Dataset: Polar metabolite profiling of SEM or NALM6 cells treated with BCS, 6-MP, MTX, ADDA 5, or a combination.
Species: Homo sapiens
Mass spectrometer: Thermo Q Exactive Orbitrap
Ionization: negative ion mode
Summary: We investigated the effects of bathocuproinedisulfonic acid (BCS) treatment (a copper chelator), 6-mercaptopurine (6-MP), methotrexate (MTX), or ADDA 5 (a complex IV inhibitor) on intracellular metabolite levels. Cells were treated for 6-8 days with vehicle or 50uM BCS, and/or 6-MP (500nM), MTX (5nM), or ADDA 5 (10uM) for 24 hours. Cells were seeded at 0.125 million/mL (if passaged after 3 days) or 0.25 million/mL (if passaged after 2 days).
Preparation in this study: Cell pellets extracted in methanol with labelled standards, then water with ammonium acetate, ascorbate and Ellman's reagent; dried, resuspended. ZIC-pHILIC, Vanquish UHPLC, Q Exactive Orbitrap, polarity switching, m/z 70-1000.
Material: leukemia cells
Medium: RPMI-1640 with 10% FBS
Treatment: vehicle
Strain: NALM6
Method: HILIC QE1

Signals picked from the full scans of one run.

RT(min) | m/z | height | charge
6.66 | 305.033 | 7.1e6 | 1
6.66 | 141.019 | 6.6e6 | -
6.66 | 87.009 | 6.0e6 | -
6.66 | 138.020 | 6.0e6 | -
6.66 | 169.992 | 5.6e6 | 1
6.66 | 390.050 | 5.5e6 | 1
6.66 | 403.061 | 5.1e6 | 1
6.66 | 364.991 | 5.1e6 | -
6.66 | 409.044 | 4.9e6 | 1
6.66 | 320.063 | 4.3e6 | 1
6.66 | 206.031 | 4.1e6 | -
6.66 | 138.986 | 4.0e6 | -
6.66 | 99.009 | 3.9e6 | -
6.66 | 390.037 | 3.9e6 | -
6.66 | 123.999 | 3.7e6 | -
6.66 | 106.996 | 3.6e6 | -
6.66 | 406.044 | 3.6e6 | 1
6.66 | 382.966 | 3.6e6 | 1
6.66 | 249.043 | 3.6e6 | -
6.66 | 245.972 | 3.6e6 | -
6.66 | 233.031 | 3.5e6 | 1
6.66 | 586.993 | 3.5e6 | 1
6.66 | 323.062 | 3.5e6 | 1
6.66 | 231.051 | 3.4e6 | -
6.66 | 383.048 | 3.4e6 | 1
6.66 | 431.077 | 3.4e6 | 1
6.66 | 181.992 | 3.4e6 | -
6.66 | 138.002 | 3.3e6 | -
6.66 | 382.063 | 3.2e6 | -
6.66 | 293.052 | 3.0e6 | 1
6.66 | 162.041 | 2.9e6 | -
6.66 | 327.048 | 2.7e6 | 1
6.66 | 493.065 | 2.6e6 | 1
6.66 | 209.030 | 2.6e6 | -
6.66 | 381.079 | 2.6e6 | 1
6.66 | 153.019 | 2.5e6 | -
6.66 | 192.023 | 2.4e6 | 1
6.66 | 353.054 | 2.4e6 | -
6.66 | 421.044 | 2.4e6 | -
6.66 | 402.992 | 2.3e6 | -
6.66 | 155.993 | 2.3e6 | -
6.66 | 790.939 | 2.3e6 | -
6.66 | 270.008 | 2.3e6 | 1
6.66 | 426.938 | 2.2e6 | 1
6.66 | 229.959 | 2.2e6 | -
6.66 | 172.025 | 2.2e6 | -
6.66 | 117.019 | 2.2e6 | -
6.66 | 257.031 | 2.1e6 | -
6.66 | 229.977 | 2.1e6 | -
6.66 | 201.041 | 2.1e6 | -
6.66 | 276.988 | 2.1e6 | -
6.66 | 88.988 | 2.1e6 | -
6.66 | 277.038 | 2.0e6 | -
6.66 | 255.233 | 2.0e6 | -
6.66 | 119.035 | 1.9e6 | -
6.66 | 298.003 | 1.9e6 | -
6.66 | 346.079 | 1.9e6 | -
6.66 | 334.059 | 1.8e6 | -
6.66 | 110.991 | 1.8e6 | -
6.66 | 336.047 | 1.8e6 | -
6.66 | 275.041 | 1.7e6 | -
6.66 | 304.036 | 1.7e6 | -
6.66 | 118.015 | 1.6e6 | -
6.66 | 364.053 | 1.6e6 | -
6.66 | 350.054 | 1.6e6 | -
6.66 | 389.053 | 1.5e6 | -
6.66 | 437.075 | 1.5e6 | -
6.66 | 549.988 | 1.4e6 | 1
6.66 | 362.054 | 1.4e6 | 1
6.66 | 259.046 | 1.4e6 | -
6.66 | 229.987 | 1.4e6 | -
6.66 | 153.067 | 1.3e6 | -
6.66 | 245.030 | 1.3e6 | -
6.66 | 408.060 | 1.3e6 | -
6.66 | 159.030 | 1.3e6 | -
6.66 | 407.064 | 1.3e6 | -
6.66 | 246.062 | 1.3e6 | -
6.66 | 123.057 | 1.2e6 | -
6.66 | 168.013 | 1.2e6 | -
6.66 | 277.057 | 1.2e6 | -
6.66 | 335.063 | 1.2e6 | -
6.66 | 320.044 | 1.2e6 | -
6.66 | 100.041 | 1.2e6 | -
6.66 | 292.068 | 1.2e6 | -
6.66 | 275.997 | 1.2e6 | -
6.66 | 403.556 | 1.1e6 | -
6.66 | 322.003 | 1.1e6 | -
6.66 | 230.067 | 1.1e6 | -
6.66 | 217.035 | 1.1e6 | -
6.66 | 305.051 | 1.1e6 | -
6.66 | 189.052 | 1.1e6 | -
6.66 | 284.041 | 1.0e6 | -
6.66 | 185.987 | 1.0e6 | -
6.66 | 83.014 | 9.9e5 | -
6.66 | 144.030 | 9.6e5 | -
6.66 | 362.994 | 9.6e5 | -
6.66 | 377.073 | 9.5e5 | -
6.66 | 247.046 | 9.3e5 | -
6.66 | 325.998 | 9.2e5 | -
6.66 | 304.049 | 9.2e5 | -
6.66 | 255.063 | 9.1e5 | -
6.66 | 361.023 | 9.1e5 | -
6.66 | 319.048 | 9.0e5 | -
6.66 | 125.024 | 8.8e5 | -
6.66 | 261.967 | 8.7e5 | -
6.66 | 449.075 | 8.6e5 | -
6.66 | 366.988 | 8.6e5 | -
6.66 | 102.020 | 8.5e5 | -
6.66 | 405.048 | 8.5e5 | -
6.66 | 380.987 | 8.4e5 | -
6.66 | 293.176 | 8.2e5 | -
6.66 | 222.062 | 8.0e5 | -
6.66 | 265.057 | 8.0e5 | -
6.66 | 291.009 | 8.0e5 | -
6.66 | 243.051 | 7.7e5 | -
6.66 | 122.991 | 7.7e5 | -
6.66 | 625.950 | 7.7e5 | -
6.66 | 263.041 | 7.6e5 | -
6.66 | 294.994 | 7.4e5 | -
6.66 | 248.046 | 7.3e5 | -
6.66 | 377.054 | 7.2e5 | -
6.66 | 242.176 | 7.2e5 | -
6.66 | 173.082 | 7.1e5 | -
6.66 | 347.043 | 7.1e5 | -
6.66 | 165.067 | 7.0e5 | -
6.66 | 485.127 | 6.9e5 | -
6.66 | 422.005 | 6.5e5 | -
6.66 | 431.095 | 6.5e5 | -
6.66 | 492.084 | 6.5e5 | -
6.66 | 76.970 | 6.5e5 | -
6.66 | 221.031 | 6.2e5 | -
6.66 | 433.044 | 6.1e5 | -
6.66 | 420.060 | 6.1e5 | -
6.66 | 114.020 | 6.0e5 | -
6.66 | 251.998 | 6.0e5 | -
6.66 | 216.052 | 5.7e5 | -
6.66 | 398.058 | 5.7e5 | -
6.66 | 291.975 | 5.7e5 | -
6.66 | 455.042 | 5.7e5 | -
6.66 | 415.100 | 5.6e5 | -
6.66 | 404.029 | 5.5e5 | -
6.66 | 523.076 | 5.5e5 | -
6.66 | 333.063 | 5.4e5 | -
6.66 | 420.048 | 5.3e5 | -
6.66 | 286.057 | 5.3e5 | -
6.66 | 157.014 | 5.2e5 | -
6.66 | 277.944 | 5.2e5 | -
6.66 | 424.055 | 5.1e5 | -
6.66 | 232.046 | 5.1e5 | -
6.66 | 164.039 | 5.0e5 | -
6.66 | 379.979 | 5.0e5 | -
6.66 | 405.084 | 5.0e5 | -
6.66 | 406.993 | 5.0e5 | -
6.66 | 224.003 | 4.9e5 | -
6.66 | 111.020 | 4.9e5 | -
6.69 | 128.035 | 5.8e6 | -
6.69 | 85.004 | 1.2e6 | -
6.69 | 169.008 | 8.4e5 | -
6.69 | 135.056 | 5.4e5 | -
6.69 | 134.047 | 5.1e5 | -
6.72 | 153.031 | 2.3e6 | -
6.72 | 151.996 | 8.7e5 | -
6.72 | 157.062 | 8.0e5 | -
6.72 | 467.086 | 5.6e5 | -
6.72 | 414.078 | 5.4e5 | 1
6.73 | 318.083 | 1.3e6 | 1
6.74 | 154.015 | 8.9e6 | -
6.74 | 152.989 | 2.1e6 | -
6.74 | 110.025 | 2.0e6 | -
6.74 | 85.030 | 1.5e6 | -
6.74 | 126.020 | 1.4e6 | -
6.74 | 275.014 | 1.2e6 | -
6.74 | 82.030 | 1.1e6 | -
6.74 | 378.049 | 1.1e6 | 1
6.74 | 380.065 | 9.4e5 | -
6.74 | 465.070 | 9.2e5 | 1
6.74 | 393.049 | 8.6e5 | -
6.74 | 383.065 | 8.1e5 | 1
6.74 | 294.084 | 8.0e5 | -
6.74 | 275.980 | 7.1e5 | -
6.74 | 808.120 | 6.9e5 | -
6.74 | 81.046 | 6.6e5 | -
6.74 | 273.977 | 5.5e5 | -
6.76 | 363.038 | 8.6e6 | -
6.76 | 365.054 | 4.4e6 | 1
6.76 | 381.049 | 2.7e6 | 1
6.76 | 259.978 | 2.3e6 | 1
6.76 | 362.042 | 1.9e6 | -
6.76 | 364.057 | 8.5e5 | -
6.76 | 393.080 | 6.1e5 | 1
6.76 | 395.064 | 6.0e5 | -
6.77 | 109.041 | 3.0e6 | -
6.77 | 195.051 | 2.5e6 | -
6.77 | 167.005 | 2.1e6 | -
6.77 | 80.965 | 1.8e6 | -
6.77 | 168.984 | 1.5e6 | -
6.77 | 122.025 | 1.3e6 | -
6.77 | 219.051 | 1.2e6 | -
6.77 | 123.015 | 1.2e6 | -
6.77 | 166.015 | 9.0e5 | -
